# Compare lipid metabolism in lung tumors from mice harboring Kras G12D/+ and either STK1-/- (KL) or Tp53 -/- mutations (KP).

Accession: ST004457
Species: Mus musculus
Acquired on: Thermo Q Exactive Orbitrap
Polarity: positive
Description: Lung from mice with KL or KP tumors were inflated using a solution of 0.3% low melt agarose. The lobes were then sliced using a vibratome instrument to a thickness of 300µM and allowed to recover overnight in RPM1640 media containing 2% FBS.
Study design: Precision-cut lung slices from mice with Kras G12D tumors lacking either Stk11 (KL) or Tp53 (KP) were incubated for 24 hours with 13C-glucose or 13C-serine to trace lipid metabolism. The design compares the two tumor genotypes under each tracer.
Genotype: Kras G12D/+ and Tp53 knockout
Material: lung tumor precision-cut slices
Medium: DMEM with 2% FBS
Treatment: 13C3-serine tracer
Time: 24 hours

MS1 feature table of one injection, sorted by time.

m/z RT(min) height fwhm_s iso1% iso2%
539.312 6.91 1.1e6 6 24 -
382.331 6.91 7.0e5 6 18 -
409.379 6.91 6.9e5 6 28 -
556.442 6.92 1.3e6 5 29 -
412.342 6.92 7.2e5 8 25 -
478.293 6.93 7.1e6 6 27 5
500.275 6.93 1.0e6 5 27 -
337.273 6.93 6.9e5 5 20 -
361.273 6.95 1.1e6 5 27 -
524.275 6.96 3.3e6 5 25 -
611.499 6.96 1.5e6 9 37 -
548.274 6.96 1.2e6 5 30 8
410.266 6.96 9.5e5 6 20 -
467.290 6.96 7.8e5 5 24 -
633.481 6.96 7.2e5 13 36 -
445.308 6.97 6.4e6 5 22 3
348.274 6.97 1.0e6 6 19 -
311.294 6.97 2.9e6 6 20 -
475.339 6.97 6.3e5 5 27 -
606.470 6.98 1.3e6 7 37 8
417.336 6.98 8.1e5 5 29 -
566.478 6.99 1.7e6 7 35 8
310.310 6.99 1.0e6 10 23 -
486.324 7.00 4.6e6 5 26 4
504.334 7.00 4.5e6 5 24 4
332.321 7.00 2.3e6 5 21 6
526.316 7.00 2.0e6 4 22 -
468.313 7.00 2.0e6 5 24 -
512.416 7.00 1.7e6 5 28 6
261.242 7.00 1.2e6 5 14 -
471.379 7.00 1.0e6 5 32 -
406.308 7.01 1.8e6 9 19 30
542.322 7.02 6.0e6 5 27 -
590.321 7.02 2.1e6 6 34 7
566.322 7.03 5.4e6 5 30 -
447.347 7.03 1.1e6 5 28 -
505.350 7.04 6.3e5 5 31 -
427.364 7.06 4.4e6 9 25 4
468.389 7.08 2.3e6 5 23 -
406.271 7.08 1.2e6 8 18 -
333.278 7.09 2.3e6 8 24 -
341.305 7.09 2.2e6 6 25 -
351.289 7.09 1.9e6 8 22 -
548.274 7.09 1.9e6 7 29 7
500.274 7.09 9.8e5 7 29 -
570.355 7.09 8.2e5 5 27 -
422.324 7.11 4.6e6 7 27 3
524.274 7.11 3.9e6 7 30 -
526.313 7.14 8.3e5 7 - -
508.339 7.14 7.0e5 8 27 -
534.295 7.15 1.4e6 7 33 -
424.363 7.17 2.5e6 5 20 5
326.305 7.18 4.3e6 14 21 -
289.323 7.19 3.0e6 10 19 -
546.355 7.19 2.1e6 5 27 6
450.358 7.19 1.3e6 6 30 -
528.308 7.19 9.2e5 5 37 -
307.333 7.20 3.3e6 10 18 -
330.246 7.20 1.6e6 9 24 6
282.279 7.21 5.6e6 9 22 -
300.290 7.21 5.0e6 9 22 10
313.274 7.23 2.1e6 7 21 -
476.275 7.23 1.6e6 5 21 -
402.357 7.23 1.2e6 7 24 -
404.292 7.23 1.2e6 10 24 31
398.363 7.24 6.4e5 7 - -
351.229 7.24 3.3e6 5 24 3
580.361 7.24 2.7e6 5 28 6
381.336 7.25 1.0e6 7 28 -
421.340 7.25 1.0e6 5 25 -
329.247 7.25 6.8e5 5 17 -
648.384 7.25 6.5e5 5 39 -
594.376 7.26 6.5e6 6 31 6
580.493 7.26 3.4e6 5 37 7
620.486 7.26 2.2e6 5 35 8
352.321 7.26 2.0e6 11 23 -
380.337 7.26 1.8e6 5 - -
363.310 7.26 1.7e6 5 22 -
258.279 7.26 8.6e5 7 15 -
296.295 7.26 7.6e5 5 17 -
376.318 7.27 1.9e6 9 23 -
411.287 7.27 1.2e6 4 19 -
598.504 7.27 1.0e6 5 40 -
657.552 7.27 9.0e5 5 41 8
417.336 7.27 8.1e5 6 36 -
601.334 7.28 7.3e6 5 29 6
623.316 7.28 3.8e6 4 30 6
341.305 7.28 2.7e6 6 23 -
570.355 7.28 1.7e6 5 34 6
413.385 7.28 8.9e5 8 22 -
504.307 7.28 8.2e5 5 33 -
403.320 7.30 1.6e6 5 26 -
565.313 7.30 6.3e5 5 - -
555.387 7.31 2.1e6 7 27 -
600.324 7.31 7.2e5 7 - -
444.368 7.33 5.1e6 9 23 5
534.295 7.33 4.3e6 8 - -
529.323 7.33 1.8e6 8 28 -
478.329 7.33 1.5e6 5 25 -
515.313 7.33 1.2e6 5 14 -
524.333 7.33 9.1e5 6 26 -
535.299 7.36 1.3e6 9 14 -
284.331 7.36 1.1e6 17 21 -
322.274 7.36 8.2e5 5 23 -
404.315 7.36 6.5e5 6 23 -
515.814 7.37 6.6e5 5 - -
583.504 7.38 2.6e6 7 33 9
528.308 7.38 2.1e6 6 28 10
565.493 7.38 2.1e6 6 39 7
544.337 7.39 1.6e6 6 28 -
448.339 7.39 9.8e5 5 27 -
336.312 7.39 8.2e5 4 21 55
327.229 7.39 7.3e5 5 - -
315.174 7.40 3.5e6 5 23 3
546.355 7.40 2.5e6 6 38 -
319.284 7.40 2.0e6 6 20 -
605.486 7.40 1.6e6 6 37 6
342.300 7.40 1.1e6 8 20 -
676.415 7.40 6.2e5 7 39 -
319.299 7.41 4.3e6 6 24 3
622.407 7.42 6.5e6 9 39 6
376.318 7.42 6.0e6 7 22 3
309.349 7.42 4.0e6 12 20 2
513.318 7.42 1.2e6 5 27 -
495.309 7.42 9.8e5 6 - -
392.292 7.42 6.7e5 6 24 -
413.385 7.43 1.9e6 7 30 -
436.282 7.43 1.6e6 6 25 -
302.305 7.43 1.4e6 11 - -
475.297 7.44 2.9e6 6 26 -
492.324 7.44 1.1e6 5 31 -
476.275 7.45 5.6e6 6 23 -
285.242 7.45 1.1e6 8 17 -
304.312 7.45 8.1e5 10 17 -
303.308 7.45 7.7e5 9 - -
674.483 7.46 1.0e6 5 43 10
504.308 7.47 1.9e6 6 29 7
679.439 7.47 6.7e5 5 34 -
326.305 7.49 5.9e6 6 22 2
308.295 7.49 5.4e6 5 21 2
348.287 7.49 1.7e6 5 20 -
409.331 7.49 1.6e6 5 28 -
339.289 7.49 8.9e5 6 23 -
385.353 7.50 7.5e5 5 29 -
291.268 7.50 7.0e5 5 27 -
360.362 7.51 2.2e6 12 28 -
500.373 7.51 1.7e6 6 30 6
275.258 7.51 1.5e6 5 15 -
433.331 7.53 3.1e6 5 30 4
324.326 7.53 2.9e6 5 26 -
473.323 7.53 1.9e6 5 27 -
415.320 7.53 9.1e5 5 33 -
451.341 7.53 7.8e5 5 29 -
493.389 7.53 6.3e5 6 32 -
438.378 7.53 6.3e5 6 - -
411.369 7.56 6.3e6 8 22 -
335.294 7.56 4.8e6 6 25 2
725.616 7.56 2.8e6 4 44 7
390.277 7.56 1.5e6 6 23 8
462.298 7.56 1.2e6 5 27 -
286.310 7.56 9.3e5 9 19 -
544.337 7.58 5.3e6 6 28 4
362.302 7.58 3.9e6 6 25 2
572.371 7.58 1.1e6 5 30 -
470.384 7.58 9.3e5 10 28 -
713.616 7.58 9.1e5 4 45 -
414.357 7.59 5.7e6 5 26 3
515.387 7.59 4.9e6 5 25 5
399.369 7.59 1.6e6 6 21 -
476.373 7.59 6.7e5 6 32 -
457.328 7.61 3.7e6 7 29 5
344.262 7.61 3.6e6 10 20 5
435.347 7.61 2.0e6 5 28 4
399.326 7.62 2.6e6 6 31 4
477.393 7.62 1.1e6 6 32 -
379.238 7.63 1.1e6 5 24 -
250.086 7.63 6.5e5 5 19 -
656.568 7.65 2.5e6 6 33 7
348.289 7.66 1.4e6 6 23 -
688.499 7.67 3.7e6 5 36 9
587.355 7.67 7.7e5 5 30 -
502.290 7.68 4.3e6 6 24 4
693.454 7.68 2.9e6 6 39 11
510.355 7.68 1.5e6 9 - -
530.324 7.68 1.3e6 5 31 -
353.245 7.68 1.2e6 6 21 -
548.371 7.68 9.9e5 5 34 -
473.340 7.69 2.5e6 5 25 -
403.305 7.70 7.3e6 5 24 2
704.447 7.70 2.7e6 6 38 9
602.371 7.72 2.6e6 5 29 6
620.381 7.72 1.1e6 5 31 -
642.363 7.72 9.9e5 5 25 -
672.421 7.72 6.6e5 9 34 -
301.211 7.72 2.2e6 7 16 -
351.250 7.73 1.9e6 6 19 -
580.397 7.73 8.1e5 6 35 -
536.334 7.73 7.7e5 6 28 -
439.378 7.75 7.9e5 7 31 -
317.247 7.75 7.0e5 5 22 -
439.314 7.76 2.5e6 5 22 -
572.371 7.76 1.8e6 5 32 6
329.268 7.76 1.5e6 8 21 -
269.247 7.76 1.0e6 6 19 -
385.292 7.77 8.4e5 4 24 -
363.310 7.78 6.8e5 5 23 16
545.361 7.79 2.3e6 7 31 5
378.297 7.79 7.6e5 5 24 -
356.315 7.80 3.8e6 5 25 -
518.300 7.80 8.4e5 5 26 -
389.268 7.81 9.8e5 5 17 -
504.342 7.82 5.3e6 5 23 3
510.355 7.82 4.8e6 6 25 5
514.380 7.82 1.5e6 6 - -
532.338 7.82 8.6e5 5 35 -
454.277 7.84 1.8e6 10 23 -
491.343 7.85 8.9e5 11 29 11
532.365 7.86 2.2e6 5 26 5
514.355 7.86 2.0e6 5 29 -
554.347 7.86 1.1e6 4 21 -
556.397 7.86 9.3e5 7 34 -
327.232 7.86 9.2e5 5 19 -
360.352 7.86 8.6e5 5 28 -
530.324 7.86 3.5e6 5 29 4
581.489 7.86 8.7e5 17 - -
396.347 7.87 1.0e6 6 - -
280.263 7.88 9.5e5 5 16 -
476.380 7.89 9.4e5 7 24 -
584.473 7.89 7.3e5 6 33 -
548.371 7.90 3.1e6 5 31 5
495.321 7.91 1.1e6 8 22 -
502.389 7.91 1.1e6 6 37 -
468.308 7.93 1.1e6 6 23 -
355.284 7.93 1.1e6 5 20 -
476.253 7.93 7.4e5 7 - -
263.237 7.93 6.7e5 6 21 -
462.295 7.94 1.6e6 7 23 -
337.274 7.94 6.3e5 6 23 -
466.389 7.95 1.6e6 6 29 -
305.247 7.95 8.3e5 7 21 -
482.261 7.95 6.7e5 8 - -
379.284 7.96 1.3e6 5 27 -
339.345 7.99 2.4e6 6 - -
356.352 7.99 1.1e6 6 23 -
540.447 7.99 7.9e5 5 27 8
506.324 7.99 7.0e5 4 28 -
378.334 8.00 2.4e6 5 22 -
327.227 8.00 6.9e5 3 22 -
506.361 8.00 1.2e6 6 - -
620.410 8.01 2.1e6 5 39 4
508.377 8.06 1.8e6 6 30 4
546.354 8.09 2.0e6 6 27 4
684.397 8.09 6.7e5 17 39 11
659.288 8.12 1.5e6 5 35 7
561.500 8.14 7.0e5 8 - -
678.471 8.14 6.6e5 10 - -
595.506 8.17 1.7e6 7 38 7
504.307 8.18 1.1e6 6 26 6
622.409 8.20 1.5e6 7 34 7
597.485 8.21 7.1e5 6 37 -
690.639 8.24 8.8e5 8 48 -
620.409 8.27 6.4e5 5 42 -
580.361 8.28 8.2e5 6 33 10
562.327 8.31 1.3e6 7 29 6
604.311 8.31 6.7e5 6 28 31
707.665 8.32 3.9e6 5 48 12
1047.734 8.32 1.4e6 3 49 17
733.606 8.36 7.9e5 5 38 7
963.642 8.41 5.0e6 4 50 19
504.307 8.41 4.5e6 7 28 8
985.624 8.41 1.7e6 5 51 20
633.482 8.41 7.7e5 5 38 -
703.539 8.41 6.5e5 7 47 15
611.500 8.42 1.7e6 5 42 7
680.450 8.42 1.0e6 5 36 9
504.405 8.42 8.6e5 5 33 7
526.288 8.42 8.1e5 9 25 -
523.325 8.43 2.2e6 6 27 4
550.388 8.49 1.4e6 6 31 5
716.532 8.53 6.9e5 6 39 11
543.419 8.57 2.0e6 5 29 5
678.471 8.61 1.4e6 16 37 -
563.515 8.74 2.1e6 6 36 9
603.508 8.74 1.4e6 5 40 9
527.479 8.76 1.6e6 5 35 8
530.358 8.78 1.1e6 6 26 4
565.400 8.79 3.3e6 6 29 5
508.377 8.80 5.8e6 5 30 3
538.387 8.80 1.1e6 5 31 5
542.412 8.80 8.8e5 5 - -
511.283 8.80 6.4e5 6 30 -
508.412 8.81 9.4e5 5 27 -
628.195 8.81 7.9e5 4 48 28
510.392 8.82 3.3e6 5 30 4
501.371 8.88 2.5e6 6 30 6
523.353 8.89 1.0e6 5 26 4
629.509 8.97 3.7e6 5 41 8
595.503 8.97 1.1e6 5 43 8
611.498 8.97 9.4e5 6 57 -
587.475 8.98 1.8e6 5 42 11
947.503 9.09 6.7e5 5 48 14
925.521 9.10 1.0e6 5 47 14
655.585 9.15 1.9e6 4 38 9
755.560 9.18 1.6e6 4 49 12
760.516 9.18 1.2e6 4 46 13
790.559 9.18 1.0e6 23 - -
738.533 9.18 9.7e5 4 45 11
1123.851 9.22 6.3e5 4 71 28
552.402 9.26 1.9e6 5 33 6
532.435 9.26 8.2e5 6 43 -
601.491 9.27 1.6e6 6 39 12
635.496 9.28 8.0e5 5 36 12
595.504 9.28 6.9e5 7 39 8
948.330 9.32 1.9e6 6 41 13
862.625 9.32 1.1e6 6 58 24
657.235 9.38 2.6e6 6 25 6
905.478 9.38 9.9e5 6 97 -
927.460 9.38 8.7e5 6 96 -
1153.721 9.38 8.1e5 5 64 24
628.434 9.39 8.7e5 5 36 9
578.418 9.39 7.7e5 5 29 7
598.432 9.41 8.2e5 6 30 6
695.630 9.44 9.5e5 5 43 11
775.617 9.44 6.4e5 29 49 -
619.614 9.44 6.4e6 4 42 9
772.549 9.49 9.8e5 5 44 -
595.505 9.51 2.2e6 5 38 7
635.497 9.51 1.2e6 5 36 11
788.544 9.51 6.3e5 13 49 -
753.635 9.52 7.8e5 20 47 13
508.436 9.53 5.7e6 6 35 5
702.214 9.54 7.6e5 5 65 37
925.521 9.61 1.6e6 5 46 -
947.502 9.61 6.7e5 5 49 -
823.658 9.68 2.4e6 4 55 16
604.434 9.68 2.1e6 6 37 7
744.518 9.70 9.7e5 6 45 -
671.645 9.74 2.2e6 4 47 11
562.387 9.75 6.3e5 5 33 9
748.549 9.78 4.3e6 6 44 7
606.476 9.83 2.9e6 5 37 7
803.543 9.83 1.5e6 4 53 15
928.735 9.88 9.6e5 53 - -
925.725 9.93 6.4e5 52 - -
885.549 9.94 6.6e5 6 49 13
597.520 9.96 8.0e5 5 35 7
576.465 9.99 6.7e5 10 34 -
927.535 10.00 1.6e6 6 48 15
606.448 10.02 9.0e5 6 37 -
512.197 10.03 4.2e6 5 26 4
854.939 10.03 7.9e5 5 92 -
832.958 10.04 3.3e6 5 98 -
860.313 10.04 2.6e6 5 38 10
1153.719 10.04 2.2e6 6 65 24
1686.891 10.04 1.2e6 5 102 51
827.707 10.04 1.0e6 4 56 17
1664.909 10.04 8.6e5 6 95 42
749.542 10.05 8.0e5 5 49 13
620.491 10.05 6.7e5 5 40 -
759.929 10.08 2.8e6 7 75 -
746.532 10.08 1.2e6 27 - -
772.548 10.09 2.3e6 13 45 -
862.624 10.10 5.1e6 6 53 19
722.532 10.10 2.1e6 5 38 10
1518.851 10.10 1.8e6 5 79 43
844.613 10.10 7.4e5 7 56 29
1540.833 10.11 2.1e6 6 92 46
1065.703 10.11 1.6e6 6 67 29
781.911 10.11 8.2e5 6 82 -
580.433 10.13 3.4e6 6 32 6
774.564 10.13 2.1e6 12 46 11
521.456 10.14 2.9e6 7 34 6
715.451 10.14 7.8e5 7 33 -
710.496 10.14 6.3e5 7 41 24
694.501 10.16 6.4e6 6 41 9
776.231 10.17 7.8e5 5 70 51
645.626 10.18 6.7e5 4 47 -
595.471 10.18 6.6e5 5 46 -
566.441 10.19 1.1e6 5 41 -
538.386 10.19 1.1e6 5 30 -
571.396 10.19 1.0e6 5 37 -
1356.799 10.19 8.2e5 5 65 33
749.542 10.20 1.5e6 6 44 10
846.744 10.20 8.5e5 14 - -
775.490 10.20 7.9e5 6 51 10
970.776 10.20 6.9e5 22 - -
571.471 10.21 1.5e6 5 47 7
884.806 10.21 1.0e6 34 61 -
848.527 10.21 7.1e5 5 41 -
873.764 10.21 6.6e5 46 59 24
971.779 10.22 2.2e6 13 61 23
1169.714 10.22 1.5e6 5 59 26
870.754 10.22 1.3e6 48 54 21
735.624 10.22 8.4e5 6 45 -
793.500 10.22 6.9e5 5 - -
1191.696 10.22 6.9e5 5 63 26
920.770 10.23 5.2e6 42 65 25
894.754 10.23 3.6e6 17 62 -
968.769 10.23 2.5e6 16 77 -
737.639 10.23 1.7e6 7 47 -
